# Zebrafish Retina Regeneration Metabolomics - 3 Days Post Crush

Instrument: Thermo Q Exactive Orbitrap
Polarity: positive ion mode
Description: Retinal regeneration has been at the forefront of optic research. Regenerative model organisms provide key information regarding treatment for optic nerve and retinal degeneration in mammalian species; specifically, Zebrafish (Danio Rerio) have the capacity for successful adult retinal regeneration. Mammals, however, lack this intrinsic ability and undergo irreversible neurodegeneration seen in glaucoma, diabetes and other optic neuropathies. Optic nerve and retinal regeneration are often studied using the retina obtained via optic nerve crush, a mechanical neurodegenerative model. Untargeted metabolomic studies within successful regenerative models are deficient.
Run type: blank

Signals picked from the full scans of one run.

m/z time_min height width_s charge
196.170 0.10 3.3e4 22 -
165.127 0.13 4.3e4 8 -
176.126 0.15 3.5e4 6 -
122.105 0.17 3.7e4 9 -
238.216 0.17 3.5e4 9 -
236.172 0.17 3.3e4 9 -
214.188 0.18 4.4e4 22 -
144.102 0.18 3.5e4 23 -
81.045 0.18 2.8e4 7 -
180.175 0.22 3.4e4 30 -
318.264 0.22 2.8e4 22 -
299.258 0.25 3.2e4 6 -
96.922 0.25 3.1e4 17 -
285.298 0.25 2.8e4 8 -
385.350 0.25 2.8e4 13 -
149.096 0.25 2.4e4 8 -
210.980 0.27 3.9e4 42 -
156.063 0.27 3.4e4 4 -
182.154 0.29 3.9e4 5 -
298.082 0.29 3.3e4 20 -
234.178 0.29 3.2e4 10 -
151.075 0.29 2.9e4 9 -
172.106 0.32 3.4e4 5 -
116.053 0.32 3.1e4 21 -
330.008 0.34 4.3e4 19 -
306.272 0.34 3.5e4 19 -
199.101 0.34 2.7e4 9 -
426.324 0.39 4.8e4 42 -
215.016 0.39 4.1e4 29 -
238.216 0.39 3.6e4 4 -
448.337 0.39 3.5e4 13 -
269.247 0.39 3.2e4 10 -
77.039 0.39 3.2e4 12 -
271.227 0.39 2.8e4 14 -
122.104 0.41 3.4e4 17 -
299.258 0.41 3.1e4 9 -
81.018 0.43 3.7e4 7 -
126.111 0.43 3.1e4 6 -
151.075 0.45 3.5e4 5 -
87.056 0.45 2.9e4 12 -
122.083 0.48 4.9e4 26 -
179.143 0.48 2.8e4 9 -
177.127 0.50 4.2e4 14 -
194.147 0.50 2.6e4 8 -
371.315 0.52 2.7e4 7 -
172.106 0.53 3.9e4 14 -
240.131 0.53 3.5e4 5 -
244.191 0.53 3.2e4 8 -
614.483 0.53 3.2e4 20 -
99.044 0.53 3.1e4 6 -
240.232 0.53 3.1e4 20 -
251.164 0.57 3.9e4 20 -
176.126 0.57 3.1e4 12 -
217.103 0.60 4.7e4 7 -
388.254 0.60 4.0e4 19 -
121.065 0.60 3.7e4 22 -
106.087 0.62 4.5e4 57 -
309.203 0.62 4.3e4 77 -
191.147 0.62 3.1e4 18 -
183.174 0.64 4.0e4 29 -
345.181 0.64 3.8e4 24 -
150.091 0.64 3.1e4 20 -
98.072 0.67 3.2e4 19 -
251.200 0.67 3.1e4 19 -
115.112 0.69 5.1e4 7 -
281.051 0.69 4.6e4 5 -
371.162 0.69 3.9e4 26 -
98.512 0.69 3.6e4 15 -
239.200 0.69 3.5e4 10 -
178.123 0.69 3.5e4 8 -
254.183 0.69 3.4e4 5 -
210.134 0.71 3.9e4 122 -
200.164 0.74 5.2e4 32 -
158.118 0.74 4.3e4 16 -
213.148 0.74 3.9e4 17 -
272.185 0.74 3.6e4 30 -
642.342 0.74 3.5e4 14 -
211.133 0.74 3.5e4 13 -
96.922 0.74 3.2e4 22 -
99.044 0.74 3.1e4 14 -
240.131 0.74 3.0e4 4 -
333.334 0.76 5.0e4 14 -
85.065 0.76 4.9e4 16 -
229.143 0.76 4.7e4 5 -
227.164 0.76 4.3e4 17 -
177.127 0.76 3.8e4 12 -
253.216 0.76 3.6e4 14 -
512.415 0.76 3.2e4 39 -
90.064 0.78 5.9e4 14 -
194.190 0.78 3.9e4 17 -
225.148 0.78 3.3e4 8 -
251.164 0.80 4.6e4 60 -
170.154 0.80 3.4e4 18 -
116.053 0.80 2.9e4 10 -
187.096 0.81 4.0e4 8 -
212.100 0.81 2.7e4 5 -
330.008 0.83 3.5e4 6 -
212.164 0.85 6.0e4 16 -
183.174 0.85 4.0e4 7 -
269.175 0.85 3.9e4 16 -
224.149 0.85 3.8e4 18 -
199.133 0.85 3.5e4 9 -
142.086 0.87 3.3e4 13 -
144.102 0.88 4.1e4 25 -
162.058 0.88 3.9e4 9 -
345.181 0.88 3.4e4 8 -
97.065 0.90 3.9e4 45 -
172.097 0.92 5.3e4 45 -
204.138 0.92 3.7e4 14 -
176.103 0.94 4.3e4 98 -
235.118 0.94 4.1e4 15 -
254.183 0.95 4.0e4 136 -
441.329 0.97 6.2e4 9 -
211.133 0.97 3.1e4 7 -
97.040 0.99 5.8e4 10 -
88.040 0.99 5.2e4 9 -
289.293 0.99 3.7e4 25 -
122.084 0.99 3.5e4 9 -
157.142 1.00 4.7e4 34 -
126.111 1.00 4.3e4 16 -
271.227 1.00 3.7e4 6 -
388.254 1.00 3.7e4 12 -
179.143 1.00 3.0e4 14 -
243.287 1.02 3.9e4 9 -
191.147 1.02 3.7e4 21 -
298.082 1.02 3.6e4 7 -
142.086 1.02 3.6e4 5 -
187.133 1.02 3.5e4 20 -
236.172 1.02 3.0e4 14 -
316.321 1.04 5.1e4 62 -
253.216 1.04 4.6e4 39 -
256.300 1.04 4.4e4 30 -
213.148 1.04 3.8e4 28 -
72.081 1.04 3.8e4 21 -
198.222 1.06 4.6e4 68 -
173.117 1.06 3.8e4 22 -
129.102 1.06 3.3e4 10 -
118.123 1.06 3.2e4 9 -
77.039 1.06 3.2e4 19 -
87.056 1.06 2.9e4 8 -
154.123 1.07 4.7e4 94 -
170.154 1.07 2.9e4 4 -
130.056 1.09 4.1e4 14 -
130.162 1.09 3.6e4 10 -
98.512 1.09 3.4e4 7 -
196.170 1.09 3.2e4 14 -
215.016 1.11 3.7e4 10 -
205.159 1.13 3.8e4 25 -
165.127 1.13 3.6e4 27 -
345.181 1.13 3.5e4 8 -
141.164 1.13 2.9e4 10 -
225.110 1.13 2.9e4 15 -
172.141 1.16 4.4e4 29 -
217.159 1.16 3.5e4 20 -
240.131 1.16 3.3e4 23 -
81.018 1.18 6.2e4 14 -
217.112 1.18 3.7e4 16 -
183.080 1.18 3.6e4 6 -
371.315 1.18 3.5e4 10 -
172.106 1.18 3.3e4 5 -
210.980 1.18 3.3e4 21 -
182.154 1.18 3.1e4 16 -
251.200 1.18 3.0e4 9 -
239.200 1.20 3.7e4 15 -
174.992 1.20 3.4e4 23 -
663.453 1.21 3.7e4 31 -
199.133 1.21 3.2e4 5 -
227.164 1.21 3.1e4 40 -
191.128 1.23 4.4e4 81 -
306.272 1.23 4.1e4 14 -
426.324 1.23 4.1e4 8 -
87.056 1.25 4.7e4 10 -
121.065 1.25 3.5e4 19 -
88.040 1.27 3.0e4 9 -
327.201 1.28 4.2e4 5 -
236.173 1.28 3.3e4 6 -
175.096 1.28 2.9e4 10 -
138.103 1.28 2.7e4 8 -
293.196 1.30 3.9e4 39 -
204.138 1.30 3.3e4 5 -
385.350 1.30 3.0e4 13 -
170.154 1.32 4.2e4 9 -
214.253 1.32 3.7e4 37 -
264.253 1.34 3.9e4 75 -
176.126 1.34 3.8e4 13 -
172.106 1.35 3.5e4 15 -
212.164 1.35 3.5e4 23 -
338.230 1.35 3.2e4 15 -
614.483 1.35 2.7e4 7 -
183.080 1.37 3.2e4 29 -
116.053 1.37 3.0e4 7 -
285.298 1.37 2.7e4 9 -
214.188 1.39 3.4e4 24 -
200.164 1.39 3.0e4 9 -
178.123 1.41 3.6e4 37 -
151.075 1.41 3.6e4 7 -
187.096 1.41 3.4e4 6 -
126.111 1.41 3.1e4 14 -
512.415 1.41 3.0e4 14 -
289.293 1.41 2.6e4 12 -
